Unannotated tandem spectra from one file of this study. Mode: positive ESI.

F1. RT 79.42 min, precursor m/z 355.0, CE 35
| m/z | rel. int. |
|---|---|
| 285.0 | 100 |
| 354.8 | 90 |
| 310.7 | 78 |
| 344.7 | 70 |
| 331.9 | 51 |
| 267.0 | 38 |
| 343.4 | 33 |
| 345.6 | 32 |
| 337.1 | 31 |
| 336.3 | 28 |
| 326.8 | 27 |
| 283.0 | 25 |
| 349.3 | 23 |
| 335.6 | 22 |
| 329.0 | 20 |
| 312.0 | 20 |
| 328.0 | 18 |
| 330.9 | 18 |
| 314.1 | 17 |
| 352.4 | 17 |
| 292.8 | 15 |
| 284.0 | 15 |
| 297.1 | 14 |
| 313.1 | 14 |
| 346.7 | 13 |
| 339.2 | 12 |
| 264.9 | 11 |
| 246.9 | 10 |
| 294.3 | 10 |
| 299.2 | 10 |
| 315.0 | 9 |
| 289.7 | 9 |
| 350.2 | 8 |
| 340.8 | 8 |
| 189.7 | 8 |
| 227.1 | 8 |

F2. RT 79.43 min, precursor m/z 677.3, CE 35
| m/z | rel. int. |
|---|---|
| 658.7 | 100 |
| 659.8 | 86 |
| 665.6 | 82 |
| 664.8 | 79 |
| 657.6 | 67 |
| 668.2 | 54 |
| 604.8 | 42 |
| 614.3 | 38 |
| 661.3 | 38 |
| 610.6 | 28 |
| 662.8 | 27 |
| 512.4 | 26 |
| 570.7 | 25 |
| 633.0 | 23 |
| 618.3 | 22 |
| 632.1 | 20 |
| 609.3 | 20 |
| 489.3 | 19 |
| 634.4 | 19 |
| 597.6 | 19 |
| 601.5 | 19 |
| 662.0 | 18 |
| 451.5 | 18 |
| 599.1 | 18 |
| 223.4 | 18 |
| 494.5 | 18 |
| 565.3 | 18 |
| 537.0 | 16 |
| 548.9 | 16 |
| 478.5 | 15 |
| 602.3 | 15 |
| 464.8 | 15 |
| 479.9 | 15 |
| 488.3 | 14 |
| 400.2 | 14 |
| 520.3 | 14 |

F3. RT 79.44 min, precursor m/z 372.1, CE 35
| m/z | rel. int. |
|---|---|
| 362.6 | 100 |
| 354.0 | 68 |
| 372.0 | 64 |
| 365.8 | 44 |
| 353.1 | 43 |
| 327.9 | 39 |
| 369.6 | 32 |
| 346.9 | 29 |
| 348.8 | 29 |
| 357.6 | 28 |
| 330.9 | 28 |
| 360.0 | 26 |
| 347.8 | 25 |
| 349.7 | 24 |
| 329.3 | 22 |
| 308.5 | 21 |
| 344.9 | 21 |
| 343.5 | 21 |
| 316.5 | 20 |
| 358.6 | 19 |
| 312.2 | 19 |
| 345.6 | 18 |
| 305.6 | 18 |
| 289.8 | 17 |
| 298.1 | 17 |
| 330.0 | 16 |
| 311.5 | 15 |
| 244.0 | 15 |
| 287.9 | 15 |
| 356.7 | 15 |
| 327.0 | 14 |
| 344.2 | 14 |
| 301.0 | 13 |
| 351.3 | 13 |
| 366.7 | 13 |
| 368.0 | 13 |

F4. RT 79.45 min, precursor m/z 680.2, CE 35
| m/z | rel. int. |
|---|---|
| 664.8 | 100 |
| 669.3 | 95 |
| 661.4 | 94 |
| 662.4 | 79 |
| 670.1 | 69 |
| 668.0 | 50 |
| 663.6 | 46 |
| 665.8 | 40 |
| 671.1 | 28 |
| 635.5 | 26 |
| 605.6 | 20 |
| 671.9 | 19 |
| 397.9 | 18 |
| 529.0 | 17 |
| 660.2 | 15 |
| 547.5 | 15 |
| 602.8 | 14 |
| 573.0 | 13 |
| 567.1 | 12 |
| 612.2 | 11 |
| 598.7 | 10 |
| 620.9 | 10 |
| 615.6 | 10 |
| 486.2 | 10 |
| 637.5 | 10 |
| 490.7 | 10 |
| 608.7 | 10 |
| 558.4 | 10 |
| 354.4 | 9 |
| 594.5 | 9 |
| 561.5 | 9 |
| 588.0 | 9 |
| 616.4 | 9 |
| 506.1 | 9 |
| 534.1 | 9 |
| 398.6 | 8 |

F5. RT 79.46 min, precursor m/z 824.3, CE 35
| m/z | rel. int. |
|---|---|
| 698.7 | 100 |
| 731.7 | 42 |
| 278.1 | 13 |
| 813.7 | 11 |
| 377.2 | 9 |
| 756.7 | 7 |
| 812.7 | 7 |
| 707.5 | 5 |
| 279.2 | 3 |
| 804.1 | 3 |
| 378.2 | 3 |
| 804.8 | 3 |
| 706.9 | 2 |
| 757.5 | 2 |
| 692.5 | 2 |
| 715.5 | 2 |
| 681.5 | 2 |
| 693.2 | 1 |
| 710.4 | 1 |
| 677.6 | 1 |
| 699.9 | 1 |
| 805.5 | 1 |
| 680.4 | 1 |

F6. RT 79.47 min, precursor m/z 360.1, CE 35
| m/z | rel. int. |
|---|---|
| 316.0 | 100 |
| 342.2 | 77 |
| 316.9 | 75 |
| 350.9 | 71 |
| 319.8 | 66 |
| 337.8 | 66 |
| 318.9 | 52 |
| 336.7 | 51 |
| 334.6 | 49 |
| 318.0 | 42 |
| 332.5 | 41 |
| 355.5 | 37 |
| 289.0 | 37 |
| 357.6 | 35 |
| 348.1 | 27 |
| 353.9 | 26 |
| 333.6 | 26 |
| 331.6 | 26 |
| 345.2 | 25 |
| 349.8 | 25 |
| 286.0 | 25 |
| 303.9 | 24 |
| 341.5 | 23 |
| 354.8 | 23 |
| 287.8 | 22 |
| 339.3 | 22 |
| 299.7 | 22 |
| 343.0 | 21 |
| 315.0 | 21 |
| 310.5 | 21 |
| 301.7 | 20 |
| 216.9 | 20 |
| 351.5 | 19 |
| 356.5 | 18 |
| 223.9 | 18 |
| 326.9 | 17 |

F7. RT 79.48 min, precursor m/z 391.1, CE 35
| m/z | rel. int. |
|---|---|
| 346.9 | 100 |
| 390.9 | 90 |
| 373.3 | 72 |
| 372.3 | 62 |
| 348.0 | 48 |
| 388.4 | 42 |
| 375.5 | 39 |
| 350.1 | 36 |
| 385.7 | 35 |
| 364.8 | 35 |
| 381.7 | 32 |
| 319.0 | 30 |
| 365.7 | 29 |
| 379.9 | 28 |
| 363.7 | 27 |
| 367.8 | 26 |
| 382.8 | 25 |
| 336.5 | 24 |
| 335.2 | 24 |
| 362.2 | 23 |
| 321.0 | 23 |
| 315.1 | 23 |
| 324.8 | 21 |
| 330.7 | 21 |
| 332.8 | 21 |
| 317.7 | 20 |
| 333.8 | 20 |
| 348.9 | 18 |
| 379.0 | 18 |
| 376.7 | 18 |
| 319.9 | 17 |
| 384.6 | 16 |
| 329.3 | 16 |
| 355.9 | 16 |
| 352.2 | 15 |
| 389.6 | 15 |

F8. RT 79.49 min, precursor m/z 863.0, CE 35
| m/z | rel. int. |
|---|---|
| 792.8 | 100 |
| 845.7 | 93 |
| 772.8 | 76 |
| 803.7 | 69 |
| 846.8 | 65 |
| 847.4 | 63 |
| 794.4 | 60 |
| 801.8 | 60 |
| 749.9 | 58 |
| 819.9 | 53 |
| 786.8 | 51 |
| 848.7 | 51 |
| 849.8 | 49 |
| 798.9 | 49 |
| 796.5 | 48 |
| 850.5 | 43 |
| 853.2 | 43 |
| 781.9 | 43 |
| 844.8 | 42 |
| 799.6 | 37 |
| 541.5 | 36 |
| 784.2 | 35 |
| 745.6 | 35 |
| 770.7 | 33 |
| 802.6 | 31 |
| 798.0 | 31 |
| 692.4 | 28 |
| 851.6 | 28 |
| 805.6 | 27 |
| 534.8 | 25 |
| 671.3 | 24 |
| 575.7 | 24 |
| 714.4 | 22 |
| 854.0 | 21 |
| 687.3 | 21 |
| 579.5 | 20 |

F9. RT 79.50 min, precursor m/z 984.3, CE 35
| m/z | rel. int. |
|---|---|
| 972.6 | 100 |
| 966.7 | 72 |
| 967.3 | 26 |
| 969.2 | 23 |
| 939.6 | 20 |
| 918.0 | 15 |
| 912.6 | 12 |
| 908.4 | 10 |
| 912.0 | 10 |
| 918.9 | 10 |
| 902.9 | 9 |
| 966.0 | 8 |
| 915.9 | 7 |
| 906.9 | 6 |
| 968.4 | 6 |
| 893.2 | 6 |
| 963.7 | 6 |
| 920.1 | 6 |
| 871.1 | 5 |
| 863.5 | 5 |
| 897.0 | 5 |
| 904.8 | 5 |
| 940.7 | 4 |
| 900.1 | 4 |
| 892.3 | 4 |
| 913.3 | 4 |
| 873.9 | 4 |
| 973.5 | 4 |
| 901.1 | 4 |
| 869.9 | 4 |
| 869.0 | 4 |
| 910.7 | 4 |
| 914.1 | 3 |
| 905.5 | 3 |
| 898.0 | 3 |
| 867.9 | 3 |

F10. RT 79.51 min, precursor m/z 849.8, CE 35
| m/z | rel. int. |
|---|---|
| 805.9 | 100 |
| 834.2 | 93 |
| 605.6 | 91 |
| 597.1 | 85 |
| 715.2 | 80 |
| 695.0 | 75 |
| 762.8 | 73 |
| 714.5 | 66 |
| 728.9 | 63 |
| 787.7 | 60 |
| 831.2 | 59 |
| 711.3 | 56 |
| 785.3 | 53 |
| 719.7 | 49 |
| 758.4 | 46 |
| 766.4 | 43 |
| 768.0 | 42 |
| 716.2 | 39 |
| 776.9 | 39 |
| 588.1 | 39 |
| 829.6 | 37 |
| 630.7 | 34 |
| 832.5 | 34 |
| 782.1 | 33 |
| 602.1 | 33 |
| 596.4 | 32 |
| 663.2 | 32 |
| 836.4 | 32 |
| 775.9 | 30 |
| 542.1 | 30 |
| 697.1 | 30 |
| 653.3 | 30 |
| 601.5 | 30 |
| 767.1 | 30 |
| 759.8 | 30 |
| 532.4 | 28 |

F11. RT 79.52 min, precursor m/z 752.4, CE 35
| m/z | rel. int. |
|---|---|
| 738.5 | 100 |
| 739.7 | 50 |
| 731.7 | 48 |
| 736.3 | 48 |
| 742.8 | 45 |
| 735.3 | 42 |
| 690.6 | 18 |
| 733.9 | 17 |
| 506.6 | 10 |
| 740.5 | 9 |
| 668.6 | 8 |
| 684.5 | 7 |
| 732.9 | 7 |
| 707.8 | 6 |
| 666.5 | 5 |
| 673.2 | 5 |
| 566.5 | 5 |
| 737.3 | 5 |
| 638.2 | 5 |
| 665.8 | 5 |
| 681.9 | 5 |
| 709.3 | 4 |
| 693.8 | 4 |
| 680.2 | 3 |
| 741.5 | 3 |
| 689.5 | 3 |
| 685.3 | 3 |
| 476.4 | 3 |
| 447.2 | 3 |
| 662.8 | 3 |
| 688.7 | 3 |
| 670.5 | 3 |
| 686.4 | 3 |
| 411.1 | 3 |
| 475.4 | 3 |
| 637.4 | 3 |

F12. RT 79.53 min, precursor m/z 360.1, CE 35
| m/z | rel. int. |
|---|---|
| 359.8 | 100 |
| 342.2 | 50 |
| 217.1 | 49 |
| 316.9 | 44 |
| 316.1 | 42 |
| 341.3 | 35 |
| 332.9 | 34 |
| 348.9 | 29 |
| 354.2 | 25 |
| 337.2 | 23 |
| 302.0 | 22 |
| 350.9 | 20 |
| 338.0 | 18 |
| 349.9 | 18 |
| 317.9 | 17 |
| 288.7 | 16 |
| 301.1 | 15 |
| 303.1 | 15 |
| 332.0 | 15 |
| 345.3 | 15 |
| 315.1 | 14 |
| 295.8 | 14 |
| 299.9 | 14 |
| 303.9 | 13 |
| 351.9 | 13 |
| 289.9 | 13 |
| 357.3 | 13 |
| 344.7 | 12 |
| 331.0 | 11 |
| 234.2 | 11 |
| 334.9 | 11 |
| 277.3 | 11 |
| 322.8 | 11 |
| 244.8 | 10 |
| 318.9 | 10 |
| 333.6 | 10 |

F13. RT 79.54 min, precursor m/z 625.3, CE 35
| m/z | rel. int. |
|---|---|
| 615.8 | 100 |
| 606.4 | 75 |
| 607.4 | 68 |
| 552.2 | 41 |
| 565.8 | 36 |
| 564.3 | 31 |
| 542.0 | 30 |
| 608.9 | 28 |
| 543.4 | 26 |
| 491.4 | 25 |
| 470.9 | 24 |
| 616.8 | 23 |
| 513.3 | 22 |
| 456.1 | 20 |
| 553.2 | 20 |
| 510.8 | 19 |
| 561.1 | 19 |
| 508.2 | 19 |
| 625.0 | 19 |
| 415.1 | 19 |
| 550.5 | 18 |
| 581.8 | 18 |
| 403.2 | 18 |
| 501.4 | 18 |
| 560.5 | 18 |
| 532.3 | 18 |
| 369.5 | 18 |
| 580.8 | 17 |
| 582.8 | 17 |
| 536.9 | 16 |
| 610.3 | 15 |
| 375.0 | 15 |
| 333.3 | 15 |
| 421.4 | 15 |
| 568.5 | 14 |
| 485.5 | 14 |

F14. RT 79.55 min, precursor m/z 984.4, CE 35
| m/z | rel. int. |
|---|---|
| 972.6 | 100 |
| 966.9 | 67 |
| 969.4 | 18 |
| 939.7 | 17 |
| 912.5 | 14 |
| 910.7 | 11 |
| 906.6 | 11 |
| 902.9 | 10 |
| 918.5 | 9 |
| 917.8 | 7 |
| 916.4 | 7 |
| 896.7 | 7 |
| 963.9 | 7 |
| 908.9 | 6 |
| 911.8 | 6 |
| 968.7 | 6 |
| 892.7 | 6 |
| 873.7 | 6 |
| 836.3 | 5 |
| 967.7 | 5 |
| 869.3 | 4 |
| 901.1 | 4 |
| 863.0 | 4 |
| 874.6 | 4 |
| 895.2 | 4 |
| 907.7 | 4 |
| 922.4 | 4 |
| 940.6 | 3 |
| 893.6 | 3 |
| 902.0 | 3 |
| 867.3 | 3 |
| 871.6 | 3 |
| 844.3 | 2 |
| 914.5 | 2 |
| 805.5 | 2 |
| 872.4 | 2 |

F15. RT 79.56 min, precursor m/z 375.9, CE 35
| m/z | rel. int. |
|---|---|
| 332.0 | 100 |
| 348.8 | 67 |
| 375.9 | 53 |
| 358.1 | 43 |
| 331.0 | 42 |
| 357.1 | 37 |
| 367.1 | 37 |
| 333.1 | 30 |
| 359.1 | 29 |
| 319.1 | 28 |
| 318.2 | 25 |
| 363.5 | 24 |
| 246.9 | 22 |
| 366.3 | 21 |
| 361.0 | 20 |
| 303.9 | 20 |
| 369.7 | 20 |
| 315.3 | 19 |
| 370.6 | 18 |
| 372.6 | 17 |
| 306.4 | 16 |
| 365.1 | 15 |
| 347.2 | 14 |
| 346.4 | 13 |
| 317.3 | 13 |
| 313.2 | 12 |
| 261.0 | 12 |
| 301.0 | 12 |
| 302.2 | 12 |
| 349.8 | 11 |
| 373.6 | 10 |
| 267.0 | 10 |
| 264.4 | 10 |
| 352.9 | 10 |
| 288.9 | 10 |
| 283.0 | 10 |

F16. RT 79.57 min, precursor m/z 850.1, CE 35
| m/z | rel. int. |
|---|---|
| 714.9 | 100 |
| 694.9 | 95 |
| 596.7 | 83 |
| 605.6 | 83 |
| 601.7 | 80 |
| 653.8 | 66 |
| 834.6 | 59 |
| 762.8 | 54 |
| 767.5 | 50 |
| 832.5 | 48 |
| 722.6 | 45 |
| 756.3 | 45 |
| 758.5 | 44 |
| 652.9 | 42 |
| 805.9 | 41 |
| 781.4 | 38 |
| 715.8 | 36 |
| 830.4 | 36 |
| 845.6 | 35 |
| 720.1 | 35 |
| 542.1 | 33 |
| 737.7 | 33 |
| 833.8 | 32 |
| 618.5 | 31 |
| 739.3 | 31 |
| 759.5 | 31 |
| 606.5 | 30 |
| 619.4 | 30 |
| 711.7 | 27 |
| 705.0 | 26 |
| 465.0 | 25 |
| 688.7 | 25 |
| 839.5 | 24 |
| 727.1 | 23 |
| 647.7 | 23 |
| 837.5 | 22 |

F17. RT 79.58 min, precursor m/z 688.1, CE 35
| m/z | rel. int. |
|---|---|
| 673.1 | 100 |
| 460.4 | 85 |
| 669.5 | 49 |
| 670.4 | 48 |
| 619.9 | 46 |
| 676.1 | 38 |
| 643.2 | 37 |
| 679.3 | 36 |
| 678.4 | 35 |
| 345.2 | 35 |
| 644.1 | 32 |
| 630.8 | 29 |
| 624.6 | 27 |
| 621.2 | 26 |
| 671.1 | 25 |
| 629.9 | 25 |
| 672.0 | 24 |
| 613.7 | 24 |
| 443.7 | 22 |
| 534.4 | 21 |
| 545.3 | 20 |
| 542.0 | 20 |
| 615.9 | 18 |
| 594.6 | 18 |
| 675.1 | 17 |
| 486.2 | 16 |
| 627.6 | 15 |
| 575.6 | 15 |
| 674.2 | 14 |
| 491.5 | 14 |
| 577.8 | 13 |
| 667.4 | 13 |
| 430.2 | 13 |
| 621.9 | 13 |
| 597.6 | 12 |
| 329.4 | 12 |

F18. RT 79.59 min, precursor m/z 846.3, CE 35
| m/z | rel. int. |
|---|---|
| 828.6 | 100 |
| 827.6 | 83 |
| 780.6 | 77 |
| 707.9 | 75 |
| 594.5 | 59 |
| 763.6 | 54 |
| 831.5 | 51 |
| 733.8 | 45 |
| 652.4 | 44 |
| 830.4 | 43 |
| 834.2 | 39 |
| 725.4 | 36 |
| 605.3 | 32 |
| 785.7 | 31 |
| 833.3 | 30 |
| 826.4 | 29 |
| 596.7 | 25 |
| 770.2 | 24 |
| 658.1 | 23 |
| 717.7 | 22 |
| 644.5 | 20 |
| 587.7 | 19 |
| 771.9 | 19 |
| 802.3 | 18 |
| 653.6 | 18 |
| 766.5 | 18 |
| 774.2 | 17 |
| 754.3 | 16 |
| 588.4 | 16 |
| 778.5 | 16 |
| 654.2 | 16 |
| 836.5 | 15 |
| 758.5 | 15 |
| 380.0 | 15 |
| 718.5 | 15 |
| 784.3 | 15 |

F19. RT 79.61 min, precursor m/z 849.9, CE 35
| m/z | rel. int. |
|---|---|
| 767.3 | 100 |
| 806.0 | 83 |
| 597.2 | 66 |
| 714.4 | 61 |
| 605.8 | 60 |
| 694.8 | 57 |
| 838.8 | 53 |
| 715.4 | 52 |
| 596.4 | 49 |
| 657.3 | 49 |
| 719.7 | 47 |
| 619.1 | 44 |
| 787.0 | 44 |
| 587.9 | 43 |
| 737.5 | 40 |
| 831.9 | 39 |
| 758.5 | 39 |
| 602.3 | 37 |
| 710.9 | 33 |
| 601.4 | 30 |
| 653.1 | 30 |
| 728.6 | 30 |
| 762.7 | 29 |
| 704.6 | 28 |
| 644.2 | 27 |
| 380.0 | 25 |
| 662.6 | 24 |
| 833.9 | 24 |
| 837.3 | 23 |
| 756.2 | 23 |
| 779.7 | 22 |
| 465.5 | 22 |
| 760.5 | 22 |
| 639.4 | 22 |
| 836.0 | 21 |
| 776.6 | 21 |

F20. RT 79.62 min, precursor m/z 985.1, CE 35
| m/z | rel. int. |
|---|---|
| 973.1 | 100 |
| 967.3 | 56 |
| 972.3 | 18 |
| 969.3 | 14 |
| 912.8 | 13 |
| 940.2 | 12 |
| 970.2 | 9 |
| 910.8 | 9 |
| 918.8 | 9 |
| 916.6 | 9 |
| 941.2 | 7 |
| 906.9 | 7 |
| 968.2 | 6 |
| 903.4 | 6 |
| 907.7 | 6 |
| 905.7 | 5 |
| 917.8 | 5 |
| 920.7 | 5 |
| 923.3 | 5 |
| 874.4 | 4 |
| 908.9 | 4 |
| 966.5 | 4 |
| 924.4 | 4 |
| 919.8 | 4 |
| 901.0 | 4 |
| 913.7 | 3 |
| 893.1 | 3 |
| 911.7 | 3 |
| 850.2 | 3 |
| 894.1 | 2 |
| 896.4 | 2 |
| 894.9 | 2 |
| 921.6 | 2 |
| 902.0 | 2 |
| 860.2 | 2 |
| 612.6 | 2 |

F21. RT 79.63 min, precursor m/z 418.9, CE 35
| m/z | rel. int. |
|---|---|
| 401.3 | 100 |
| 400.2 | 85 |
| 402.3 | 53 |
| 406.8 | 48 |
| 419.1 | 42 |
| 374.9 | 31 |
| 392.8 | 29 |
| 376.4 | 27 |
| 358.2 | 27 |
| 377.1 | 26 |
| 375.7 | 23 |
| 357.3 | 22 |
| 398.3 | 21 |
| 346.8 | 20 |
| 410.0 | 20 |
| 394.1 | 19 |
| 391.6 | 19 |
| 356.1 | 18 |
| 345.9 | 18 |
| 377.9 | 17 |
| 354.0 | 16 |
| 290.0 | 16 |
| 365.2 | 16 |
| 362.1 | 16 |
| 374.3 | 15 |
| 412.5 | 15 |
| 408.6 | 15 |
| 301.1 | 14 |
| 413.5 | 13 |
| 344.6 | 13 |
| 362.9 | 13 |
| 302.1 | 13 |
| 226.9 | 12 |
| 403.3 | 12 |
| 291.3 | 12 |
| 309.6 | 12 |

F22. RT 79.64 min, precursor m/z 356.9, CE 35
| m/z | rel. int. |
|---|---|
| 356.7 | 100 |
| 339.1 | 69 |
| 338.1 | 48 |
| 353.8 | 30 |
| 285.8 | 26 |
| 287.0 | 24 |
| 313.0 | 23 |
| 285.0 | 18 |
| 346.8 | 17 |
| 301.0 | 16 |
| 341.1 | 15 |
| 345.2 | 14 |
| 282.2 | 14 |
| 330.9 | 13 |
| 314.2 | 13 |
| 293.0 | 13 |
| 230.0 | 12 |
| 328.8 | 12 |
| 332.0 | 12 |
| 355.3 | 12 |
| 297.2 | 12 |
| 296.3 | 12 |
| 347.9 | 11 |
| 284.0 | 11 |
| 268.1 | 11 |
| 312.0 | 11 |
| 269.0 | 11 |
| 351.6 | 11 |
| 298.1 | 10 |
| 299.4 | 10 |
| 354.6 | 10 |
| 333.8 | 10 |
| 343.3 | 9 |
| 352.5 | 9 |
| 336.7 | 9 |
| 291.0 | 8 |

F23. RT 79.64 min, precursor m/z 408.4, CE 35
| m/z | rel. int. |
|---|---|
| 317.9 | 100 |
| 288.1 | 76 |
| 280.0 | 51 |
| 335.7 | 38 |
| 318.9 | 30 |
| 390.0 | 18 |
| 262.1 | 17 |
| 365.1 | 14 |
| 364.0 | 13 |
| 333.9 | 13 |
| 345.9 | 12 |
| 260.0 | 12 |
| 241.8 | 11 |
| 381.8 | 9 |
| 380.0 | 9 |
| 276.1 | 9 |
| 391.1 | 9 |
| 212.0 | 9 |
| 334.9 | 8 |
| 384.8 | 8 |
| 399.8 | 8 |
| 263.0 | 7 |
| 398.7 | 7 |
| 402.9 | 7 |
| 397.3 | 6 |
| 392.2 | 6 |
| 336.6 | 6 |
| 292.1 | 6 |
| 348.0 | 5 |
| 382.7 | 5 |
| 347.2 | 5 |
| 279.3 | 5 |
| 349.7 | 5 |
| 277.0 | 5 |
| 387.8 | 4 |
| 223.8 | 4 |

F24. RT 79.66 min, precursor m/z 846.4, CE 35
| m/z | rel. int. |
|---|---|
| 827.9 | 100 |
| 763.5 | 59 |
| 758.6 | 56 |
| 782.6 | 53 |
| 652.7 | 45 |
| 828.8 | 42 |
| 783.9 | 39 |
| 831.6 | 36 |
| 707.7 | 35 |
| 734.1 | 33 |
| 835.5 | 30 |
| 690.4 | 30 |
| 614.4 | 25 |
| 802.6 | 25 |
| 732.2 | 24 |
| 729.3 | 24 |
| 724.2 | 22 |
| 733.5 | 22 |
| 719.5 | 22 |
| 723.3 | 20 |
| 781.0 | 20 |
| 601.3 | 20 |
| 738.2 | 18 |
| 740.9 | 18 |
| 830.7 | 16 |
| 774.0 | 16 |
| 596.7 | 16 |
| 755.8 | 15 |
| 717.7 | 15 |
| 785.6 | 14 |
| 735.2 | 14 |
| 776.0 | 14 |
| 762.0 | 14 |
| 597.5 | 13 |
| 804.5 | 13 |
| 621.6 | 13 |

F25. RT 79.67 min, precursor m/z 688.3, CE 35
| m/z | rel. int. |
|---|---|
| 678.7 | 100 |
| 670.7 | 91 |
| 669.2 | 85 |
| 460.4 | 61 |
| 673.2 | 54 |
| 676.9 | 52 |
| 670.1 | 52 |
| 675.0 | 44 |
| 671.5 | 42 |
| 623.8 | 40 |
| 677.8 | 40 |
| 621.4 | 40 |
| 680.2 | 37 |
| 675.8 | 36 |
| 623.2 | 35 |
| 644.8 | 28 |
| 345.4 | 28 |
| 645.9 | 27 |
| 573.2 | 24 |
| 625.7 | 23 |
| 643.6 | 22 |
| 559.6 | 20 |
| 506.3 | 19 |
| 627.6 | 18 |
| 575.2 | 18 |
| 607.0 | 17 |
| 538.4 | 17 |
| 618.7 | 17 |
| 596.9 | 16 |
| 296.9 | 15 |
| 601.3 | 13 |
| 672.5 | 13 |
| 379.6 | 12 |
| 371.2 | 12 |
| 444.6 | 11 |
| 472.0 | 11 |

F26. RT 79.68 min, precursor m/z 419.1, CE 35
| m/z | rel. int. |
|---|---|
| 401.3 | 100 |
| 419.1 | 33 |
| 374.9 | 33 |
| 400.3 | 30 |
| 410.0 | 30 |
| 376.0 | 29 |
| 402.5 | 25 |
| 332.9 | 17 |
| 399.7 | 17 |
| 346.8 | 16 |
| 291.3 | 15 |
| 362.3 | 14 |
| 357.8 | 12 |
| 331.0 | 12 |
| 227.1 | 11 |
| 316.1 | 11 |
| 360.8 | 11 |
| 390.1 | 11 |
| 406.8 | 11 |
| 352.5 | 11 |
| 378.2 | 11 |
| 355.1 | 11 |
| 345.4 | 10 |
| 363.4 | 10 |
| 304.2 | 9 |
| 390.9 | 9 |
| 374.1 | 9 |
| 356.9 | 9 |
| 408.6 | 9 |
| 392.7 | 9 |
| 358.9 | 9 |
| 404.4 | 8 |
| 410.8 | 8 |
| 393.4 | 8 |
| 344.5 | 8 |
| 270.5 | 8 |

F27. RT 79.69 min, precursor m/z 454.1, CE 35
| m/z | rel. int. |
|---|---|
| 305.9 | 100 |
| 288.0 | 46 |
| 262.1 | 39 |
| 436.3 | 34 |
| 363.9 | 29 |
| 390.1 | 29 |
| 409.9 | 22 |
| 242.1 | 22 |
| 453.7 | 21 |
| 438.7 | 18 |
| 378.2 | 16 |
| 276.0 | 16 |
| 435.6 | 15 |
| 280.0 | 14 |
| 346.1 | 13 |
| 381.4 | 13 |
| 409.0 | 13 |
| 318.1 | 12 |
| 394.1 | 11 |
| 408.0 | 11 |
| 410.9 | 10 |
| 444.6 | 10 |
| 426.0 | 10 |
| 220.0 | 9 |
| 260.0 | 9 |
| 360.1 | 9 |
| 279.4 | 9 |
| 442.6 | 9 |
| 212.0 | 8 |
| 187.9 | 8 |
| 380.3 | 7 |
| 413.2 | 7 |
| 439.6 | 7 |
| 445.3 | 7 |
| 310.0 | 7 |
| 335.9 | 7 |

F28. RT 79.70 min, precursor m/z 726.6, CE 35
| m/z | rel. int. |
|---|---|
| 713.9 | 100 |
| 712.7 | 92 |
| 711.0 | 68 |
| 714.7 | 64 |
| 708.9 | 42 |
| 649.3 | 37 |
| 709.8 | 35 |
| 654.5 | 34 |
| 601.3 | 29 |
| 716.5 | 28 |
| 646.7 | 27 |
| 706.2 | 27 |
| 665.9 | 25 |
| 721.5 | 23 |
| 655.4 | 23 |
| 615.7 | 23 |
| 634.1 | 23 |
| 635.8 | 22 |
| 309.4 | 20 |
| 717.6 | 19 |
| 708.1 | 19 |
| 571.3 | 18 |
| 684.5 | 18 |
| 583.7 | 18 |
| 523.5 | 18 |
| 560.6 | 16 |
| 580.1 | 16 |
| 706.9 | 16 |
| 453.1 | 16 |
| 615.0 | 15 |
| 648.2 | 15 |
| 683.3 | 14 |
| 718.3 | 13 |
| 316.4 | 13 |
| 530.3 | 13 |
| 663.3 | 12 |

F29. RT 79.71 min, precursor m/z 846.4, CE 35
| m/z | rel. int. |
|---|---|
| 828.1 | 100 |
| 835.3 | 44 |
| 828.9 | 43 |
| 836.0 | 38 |
| 723.9 | 37 |
| 710.7 | 36 |
| 782.9 | 36 |
| 830.0 | 30 |
| 605.3 | 29 |
| 707.8 | 28 |
| 786.5 | 24 |
| 772.9 | 24 |
| 785.4 | 24 |
| 734.1 | 23 |
| 594.6 | 22 |
| 645.1 | 22 |
| 690.2 | 22 |
| 653.2 | 21 |
| 779.5 | 20 |
| 837.5 | 20 |
| 661.5 | 18 |
| 762.2 | 18 |
| 802.8 | 17 |
| 831.8 | 17 |
| 777.7 | 17 |
| 716.9 | 17 |
| 662.2 | 16 |
| 597.0 | 16 |
| 614.1 | 16 |
| 801.6 | 15 |
| 830.9 | 15 |
| 646.2 | 15 |
| 586.9 | 15 |
| 346.3 | 15 |
| 759.5 | 14 |
| 642.6 | 14 |

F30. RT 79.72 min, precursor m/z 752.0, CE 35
| m/z | rel. int. |
|---|---|
| 738.4 | 100 |
| 731.7 | 69 |
| 666.3 | 67 |
| 742.6 | 60 |
| 735.0 | 51 |
| 739.5 | 45 |
| 740.2 | 43 |
| 736.0 | 42 |
| 734.2 | 32 |
| 733.6 | 24 |
| 690.5 | 22 |
| 736.8 | 19 |
| 566.4 | 18 |
| 565.7 | 18 |
| 475.5 | 18 |
| 468.2 | 16 |
| 689.4 | 15 |
| 662.9 | 15 |
| 467.3 | 14 |
| 737.6 | 13 |
| 622.7 | 13 |
| 707.5 | 13 |
| 476.5 | 12 |
| 354.2 | 12 |
| 679.5 | 11 |
| 486.3 | 11 |
| 741.7 | 10 |
| 422.2 | 10 |
| 485.3 | 10 |
| 440.1 | 9 |
| 508.8 | 9 |
| 315.0 | 9 |
| 708.2 | 9 |
| 506.5 | 8 |
| 353.3 | 8 |
| 661.1 | 8 |
